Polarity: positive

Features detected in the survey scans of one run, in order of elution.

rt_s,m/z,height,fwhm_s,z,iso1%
367,112.015,2.9e1,18,-,-
368,141.959,5.6e1,14,-,-
368,331.078,3.0e1,6,-,-
369,629.121,2.8e1,4,-,-
369,817.211,1.2e1,5,-,-
369,1461.726,3.9e1,4,-,-
369,139.987,1.5e1,8,-,-
370,111.983,2.8e1,16,-,-
371,130.007,1.7e1,11,-,-
371,100.509,1.4e1,9,-,-
371,112.963,1.7e1,6,-,-
372,169.972,1.7e1,5,-,-
373,115.967,2.1e1,11,-,-
373,477.128,1.0e1,5,-,-
374,557.164,5.9e1,5,-,-
374,177.052,1.3e1,3,-,-
374,186.956,3.9e1,6,-,-
374,112.958,1.7e1,5,-,-
374,558.156,1.6e1,3,-,-
374,1705.324,1.5e1,5,-,-
375,115.078,1.1e1,5,-,-
376,141.958,4.1e1,3,1,18
376,1136.907,1.2e1,3,-,-
377,112.014,3.3e1,5,-,-
377,158.001,3.0e1,6,-,-
377,527.144,1.8e1,3,-,-
378,115.965,1.8e1,10,-,-
378,114.970,1.3e1,11,-,-
379,431.134,4.1e1,5,-,-
379,100.506,1.2e1,6,-,-
380,161.137,2.6e1,5,-,-
380,399.198,4.7e1,4,-,-
380,143.960,1.1e1,10,-,-
381,171.994,1.3e1,9,-,-
381,182.983,1.1e1,3,-,-
381,669.173,5.3e1,5,-,-
381,111.984,1.8e1,4,-,-
381,612.160,1.6e1,4,-,-
381,111.517,1.2e1,4,-,-
382,100.509,1.2e1,8,-,-
383,442.255,1.5e1,4,-,-
383,139.993,1.1e1,4,-,-
383,110.020,1.9e1,7,-,-
383,159.963,1.1e1,4,-,-
383,478.157,1.1e1,5,-,-
384,112.957,1.5e1,6,-,-
384,158.004,2.5e1,8,-,-
384,130.009,2.5e1,2,-,-
385,113.964,6.5e1,21,-,-
385,556.159,3.6e1,5,-,-
385,874.188,3.5e1,5,-,-
385,810.275,2.6e1,4,-,-
385,779.234,1.9e1,4,1,53
386,803.211,2.4e1,5,-,-
386,177.125,9.9e0,4,-,-
386,111.981,2.0e1,6,-,-
386,102.012,1.9e1,7,-,-
387,195.139,1.9e1,4,-,-
387,115.967,1.3e1,4,-,-
388,141.961,4.8e1,15,-,-
388,130.004,1.6e1,4,-,-
389,128.953,6.2e1,10,-,-
389,115.963,1.3e1,5,-,-
390,169.976,2.2e1,6,-,-
390,182.977,1.6e1,7,-,-
390,102.091,1.0e1,2,-,-
390,158.003,2.8e1,10,-,-
391,154.987,1.6e1,7,-,-
391,420.099,1.3e1,3,-,-
393,236.939,1.0e1,5,-,-
393,113.962,6.7e1,3,-,-
393,145.929,1.4e1,8,-,-
394,111.519,1.1e1,5,-,-
394,102.015,1.5e1,15,-,-
395,141.960,4.8e1,21,-,-
397,128.955,5.7e1,5,-,-
399,128.951,5.9e1,13,-,-
399,154.990,1.5e1,8,-,-
400,111.984,2.7e1,12,-,-
400,112.518,1.0e1,7,-,-
401,158.001,2.9e1,4,-,-
401,159.965,1.6e1,11,-,-
402,130.010,2.0e1,10,-,-
403,186.958,5.2e1,10,-,-
404,139.986,1.8e1,7,-,-
405,158.005,3.2e1,12,-,-
405,102.012,1.0e1,7,-,-
409,111.520,1.3e1,9,-,-
409,112.967,1.1e1,6,-,-
410,130.006,1.6e1,8,-,-
411,169.974,1.4e1,5,-,-
411,171.996,1.8e1,7,-,-
412,112.016,4.3e1,25,-,-
412,115.966,2.1e1,17,-,-
412,110.015,1.6e1,4,-,-
413,110.018,2.3e1,59,-,-
415,100.508,2.0e1,12,-,-
417,158.000,2.7e1,4,-,-
417,159.965,1.0e1,6,-,-
417,186.955,4.3e1,3,-,-
418,158.006,3.1e1,14,-,-
419,171.994,1.7e1,4,-,-
419,114.968,1.1e1,4,-,-
420,154.995,2.1e1,4,-,-
421,557.158,3.2e1,5,-,-
421,130.008,1.9e1,7,-,-
422,112.960,1.7e1,14,-,-
422,111.521,1.0e1,7,-,-
422,145.923,9.8e0,3,-,-
423,158.001,3.1e1,3,-,-
424,171.987,1.3e1,4,-,-
424,141.960,4.7e1,3,-,-
425,112.016,3.9e1,10,-,-
425,102.011,1.7e1,3,-,-
425,330.073,2.4e1,5,-,-
425,714.064,2.3e1,4,-,-
426,111.981,2.7e1,7,-,-
428,139.988,2.1e1,5,-,-
429,381.172,1.0e1,6,-,-
429,257.187,4.7e1,5,-,-
429,307.092,4.7e1,7,-,-
429,133.101,4.2e1,4,-,-
429,424.151,2.5e1,2,-,-
430,679.434,4.8e1,5,-,-
430,257.192,4.7e1,6,-,-
430,374.286,4.6e1,4,-,-
430,346.260,3.9e1,4,-,-
430,177.126,3.9e1,5,-,-
430,708.358,3.1e1,3,-,-
430,621.434,2.2e1,4,-,-
430,177.130,4.5e1,5,-,-
430,387.143,3.0e1,5,-,-
430,585.405,2.9e1,4,-,-
430,1095.519,1.3e1,4,-,-
430,676.184,1.2e1,3,-,-
431,159.114,4.8e1,4,1,15
431,775.270,2.1e1,5,-,-
431,594.282,2.1e1,4,-,-
431,467.265,1.2e1,6,-,-
431,695.392,1.2e1,2,-,-
431,235.170,5.0e1,4,-,-
431,557.153,2.6e1,7,1,42
431,107.086,1.5e1,6,-,-
432,557.165,2.4e1,5,1,46
432,111.517,1.0e1,4,-,-
433,498.146,1.5e1,5,-,-
433,154.996,1.4e1,6,-,-
435,186.957,4.5e1,5,-,-
435,115.967,2.1e1,5,-,-
435,211.128,1.5e1,3,-,-
435,114.968,1.4e1,4,-,-
435,112.956,1.4e1,8,-,-
436,102.015,1.2e1,4,-,-
437,169.974,1.7e1,4,-,-
437,156.966,1.5e1,6,-,-
437,659.140,2.3e1,4,-,-
438,111.518,1.2e1,4,-,-
438,659.123,2.4e1,7,-,-
439,115.963,1.6e1,8,-,-
440,158.006,3.0e1,4,-,-
440,159.965,1.5e1,3,-,-
441,128.952,6.1e1,37,-,-
441,241.883,2.1e1,6,-,-
441,1461.754,2.9e1,4,-,-
442,139.986,1.7e1,9,-,-
442,467.277,1.4e1,2,-,-
442,141.958,4.9e1,19,-,-
443,157.999,2.3e1,4,-,-
443,112.960,1.5e1,2,-,-
443,111.986,1.6e1,4,-,-
443,113.015,1.0e1,5,-,-
444,226.182,2.5e1,6,-,-
444,159.969,1.2e1,3,-,-
446,115.966,1.8e1,10,-,-
446,171.987,1.0e1,4,-,-
447,100.509,1.7e1,19,-,-
449,158.007,2.4e1,3,-,-
449,111.518,1.0e1,6,-,-
450,171.992,1.8e1,4,-,-
451,102.015,1.2e1,3,-,-
451,241.880,1.1e1,4,-,-
451,294.129,1.4e1,2,-,-
451,279.101,1.0e1,4,-,-
452,283.059,2.5e1,4,-,-
452,184.980,1.3e1,4,-,-
453,147.116,4.9e1,6,-,-
453,105.071,1.0e1,3,-,-
454,613.301,5.1e1,4,-,-
454,615.311,2.5e1,5,-,-
454,614.291,1.4e1,3,-,-
455,389.162,3.5e1,8,-,-
455,167.141,2.8e1,5,-,-
455,150.135,2.0e1,3,-,-
455,699.412,1.3e1,5,-,-
455,330.261,1.1e1,5,-,-
455,160.117,1.0e1,4,-,-
455,767.328,1.0e1,4,-,-
456,362.292,4.5e1,6,-,-
456,684.459,1.8e1,4,-,-
456,278.223,6.4e1,4,-,-
